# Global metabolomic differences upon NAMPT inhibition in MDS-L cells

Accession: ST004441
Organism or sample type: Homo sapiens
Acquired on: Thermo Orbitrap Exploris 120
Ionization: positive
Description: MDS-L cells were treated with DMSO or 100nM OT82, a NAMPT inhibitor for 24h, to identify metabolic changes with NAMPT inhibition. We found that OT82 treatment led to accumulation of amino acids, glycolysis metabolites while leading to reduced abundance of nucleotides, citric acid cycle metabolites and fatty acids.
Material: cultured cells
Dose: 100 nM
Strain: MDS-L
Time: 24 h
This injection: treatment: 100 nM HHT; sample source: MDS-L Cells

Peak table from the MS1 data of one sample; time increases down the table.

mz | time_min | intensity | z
103.956 | 3.65 | 9.7e4 | -
179.093 | 3.65 | 9.7e4 | -
176.106 | 3.65 | 5.7e4 | -
202.109 | 3.65 | 4.0e4 | -
781.188 | 3.66 | 1.2e5 | -
163.098 | 3.67 | 1.5e5 | -
111.092 | 3.67 | 1.2e5 | -
114.103 | 3.67 | 5.0e4 | -
110.522 | 3.67 | 4.7e4 | -
166.134 | 3.67 | 3.1e4 | -
83.061 | 3.68 | 2.9e5 | -
110.071 | 3.68 | 9.3e4 | -
101.035 | 3.68 | 5.4e4 | -
103.956 | 3.69 | 8.8e4 | -
99.092 | 3.70 | 7.3e4 | -
167.129 | 3.70 | 6.8e4 | -
138.103 | 3.70 | 5.8e4 | -
140.118 | 3.70 | 5.8e4 | -
152.118 | 3.70 | 4.1e4 | -
142.134 | 3.70 | 3.1e4 | -
179.129 | 3.70 | 3.1e4 | -
181.145 | 3.70 | 3.3e4 | -
708.512 | 3.70 | 4.8e4 | 1
685.436 | 3.71 | 3.7e4 | 1
99.055 | 3.72 | 3.7e5 | -
89.507 | 3.73 | 1.4e5 | -
108.068 | 3.73 | 4.5e4 | -
436.342 | 3.74 | 1.2e5 | 1
150.128 | 3.74 | 4.6e4 | -
128.118 | 3.75 | 3.5e5 | -
87.092 | 3.75 | 3.0e5 | -
123.079 | 3.75 | 2.4e5 | -
126.103 | 3.75 | 2.0e5 | -
110.071 | 3.75 | 1.5e5 | -
107.061 | 3.75 | 1.0e5 | -
122.071 | 3.75 | 8.4e4 | -
125.071 | 3.75 | 8.0e4 | -
96.068 | 3.75 | 6.2e4 | -
136.087 | 3.75 | 5.7e4 | -
270.978 | 3.75 | 5.0e4 | -
135.079 | 3.75 | 4.1e4 | -
129.066 | 3.75 | 3.6e4 | -
131.082 | 3.75 | 2.9e4 | -
111.092 | 3.75 | 1.4e5 | -
454.293 | 3.75 | 9.4e4 | -
598.827 | 3.75 | 4.0e4 | -
148.087 | 3.75 | 3.3e4 | -
175.954 | 3.75 | 3.1e4 | -
121.966 | 3.76 | 3.1e5 | -
803.544 | 3.76 | 2.6e5 | 1
243.942 | 3.76 | 1.7e5 | -
326.877 | 3.76 | 1.3e5 | -
447.904 | 3.76 | 1.1e5 | -
379.917 | 3.76 | 8.0e4 | -
462.852 | 3.76 | 7.5e4 | -
145.979 | 3.76 | 6.1e4 | -
311.929 | 3.76 | 5.8e4 | -
75.100 | 3.76 | 5.7e4 | -
107.967 | 3.76 | 5.5e4 | -
164.930 | 3.76 | 5.1e4 | -
515.892 | 3.76 | 5.0e4 | -
583.879 | 3.76 | 4.1e4 | -
651.867 | 3.76 | 3.8e4 | -
449.294 | 3.76 | 3.5e4 | -
481.254 | 3.76 | 3.4e4 | -
320.864 | 3.76 | 1.5e5 | -
184.889 | 3.76 | 1.4e5 | -
252.876 | 3.76 | 1.3e5 | -
162.907 | 3.76 | 1.3e5 | -
388.851 | 3.76 | 1.2e5 | -
113.107 | 3.76 | 1.2e5 | -
97.076 | 3.76 | 1.1e5 | -
524.826 | 3.76 | 1.0e5 | -
530.839 | 3.76 | 8.7e4 | -
115.123 | 3.76 | 7.0e4 | -
127.087 | 3.76 | 5.2e4 | -
70.065 | 3.76 | 4.9e4 | -
666.815 | 3.76 | 4.6e4 | -
383.204 | 3.76 | 4.4e4 | -
796.776 | 3.76 | 4.4e4 | -
298.882 | 3.76 | 4.3e4 | -
734.802 | 3.76 | 3.3e4 | -
608.877 | 3.77 | 4.8e5 | 1
472.902 | 3.77 | 3.7e5 | 1
393.298 | 3.77 | 2.6e5 | 1
217.105 | 3.77 | 1.8e5 | -
456.839 | 3.77 | 1.2e5 | -
429.240 | 3.77 | 1.2e5 | 1
141.102 | 3.77 | 1.1e5 | -
261.131 | 3.77 | 1.0e5 | -
136.062 | 3.77 | 9.7e4 | -
592.814 | 3.77 | 7.8e4 | -
660.802 | 3.77 | 7.2e4 | -
284.910 | 3.77 | 6.9e4 | -
790.537 | 3.77 | 6.6e4 | -
105.043 | 3.77 | 6.3e4 | -
365.194 | 3.77 | 6.0e4 | -
122.097 | 3.77 | 5.7e4 | -
305.157 | 3.77 | 5.1e4 | -
728.789 | 3.77 | 4.8e4 | -
147.977 | 3.77 | 3.5e4 | -
176.143 | 3.77 | 3.0e4 | -
757.851 | 3.77 | 3.0e4 | -
906.826 | 3.77 | 4.3e5 | 1
420.885 | 3.77 | 3.3e5 | -
488.873 | 3.77 | 2.8e5 | 1
352.898 | 3.77 | 2.7e5 | -
556.860 | 3.77 | 2.2e5 | -
624.848 | 3.77 | 2.0e5 | -
872.833 | 3.77 | 1.8e5 | -
804.845 | 3.77 | 1.7e5 | -
692.835 | 3.77 | 1.6e5 | -
744.852 | 3.77 | 1.6e5 | -
218.920 | 3.77 | 1.6e5 | -
974.813 | 3.77 | 1.5e5 | -
760.823 | 3.77 | 1.4e5 | -
746.510 | 3.77 | 1.1e5 | 1
422.882 | 3.77 | 1.1e5 | -
736.858 | 3.77 | 9.6e4 | -
880.827 | 3.77 | 9.4e4 | -
354.895 | 3.77 | 9.1e4 | -
859.833 | 3.77 | 8.3e4 | -
828.810 | 3.77 | 8.2e4 | -
173.078 | 3.77 | 8.1e4 | -
948.815 | 3.77 | 7.1e4 | -
558.857 | 3.77 | 6.9e4 | -
896.797 | 3.77 | 6.5e4 | -
805.346 | 3.77 | 5.5e4 | -
626.844 | 3.77 | 5.5e4 | -
812.839 | 3.77 | 5.5e4 | -
694.832 | 3.77 | 5.1e4 | -
825.839 | 3.77 | 4.9e4 | -
848.539 | 3.77 | 4.4e4 | -
718.539 | 3.77 | 4.3e4 | -
752.559 | 3.77 | 4.1e4 | 1
768.492 | 3.77 | 3.2e4 | -
861.532 | 3.77 | 3.2e4 | -
413.885 | 3.78 | 3.0e5 | -
101.071 | 3.78 | 2.7e5 | -
345.898 | 3.78 | 2.3e5 | 1
481.873 | 3.78 | 2.3e5 | -
69.045 | 3.78 | 2.2e5 | -
317.903 | 3.78 | 2.2e5 | -
724.528 | 3.78 | 2.2e5 | 1
172.094 | 3.78 | 2.2e5 | -
88.112 | 3.78 | 2.1e5 | -
768.554 | 3.78 | 1.5e5 | -
940.820 | 3.78 | 1.5e5 | -
756.553 | 3.78 | 1.3e5 | -
806.569 | 3.78 | 8.5e4 | -
822.524 | 3.78 | 7.7e4 | -
86.097 | 3.78 | 7.4e4 | -
768.589 | 3.78 | 6.9e4 | 1
149.023 | 3.78 | 5.5e4 | -
893.827 | 3.78 | 5.4e4 | -
833.825 | 3.78 | 5.4e4 | -
762.819 | 3.78 | 4.7e4 | -
839.340 | 3.78 | 4.4e4 | -
961.814 | 3.78 | 3.9e4 | -
740.521 | 3.78 | 3.7e4 | -
127.039 | 3.78 | 3.5e4 | -
104.107 | 3.78 | 3.4e4 | -
786.601 | 3.78 | 3.3e4 | -
794.548 | 3.78 | 3.3e4 | -
747.574 | 3.78 | 3.1e4 | -
832.583 | 3.78 | 3.0e4 | -
725.558 | 3.78 | 3.9e5 | 1
754.536 | 3.78 | 3.5e5 | 1
165.113 | 3.78 | 3.4e5 | -
194.118 | 3.78 | 3.4e5 | -
330.204 | 3.78 | 3.2e5 | -
248.164 | 3.78 | 2.8e5 | -
780.553 | 3.78 | 2.7e5 | 1
289.177 | 3.78 | 2.6e5 | -
123.964 | 3.78 | 2.5e5 | -
222.954 | 3.78 | 2.2e5 | -
249.915 | 3.78 | 2.2e5 | -
206.140 | 3.78 | 2.1e5 | -
277.910 | 3.78 | 1.9e5 | -
158.154 | 3.78 | 1.8e5 | -
242.926 | 3.78 | 1.7e5 | -
750.544 | 3.78 | 9.3e4 | -
830.568 | 3.78 | 8.4e4 | -
728.521 | 3.78 | 5.9e4 | -
707.542 | 3.78 | 4.8e4 | -
171.186 | 3.79 | 4.7e5 | -
350.115 | 3.79 | 3.1e5 | -
312.193 | 3.79 | 2.9e5 | -
353.220 | 3.79 | 2.6e5 | -
103.956 | 3.79 | 1.8e5 | -
114.526 | 3.79 | 2.5e5 | -
134.530 | 3.79 | 4.8e5 | -
286.892 | 3.79 | 4.7e5 | -
331.913 | 3.79 | 4.5e5 | -
132.032 | 3.79 | 4.4e5 | -
290.887 | 3.79 | 4.1e5 | -
70.991 | 3.79 | 3.9e5 | -
407.825 | 3.79 | 3.8e5 | -
409.825 | 3.79 | 3.8e5 | -
160.984 | 3.79 | 3.7e5 | -
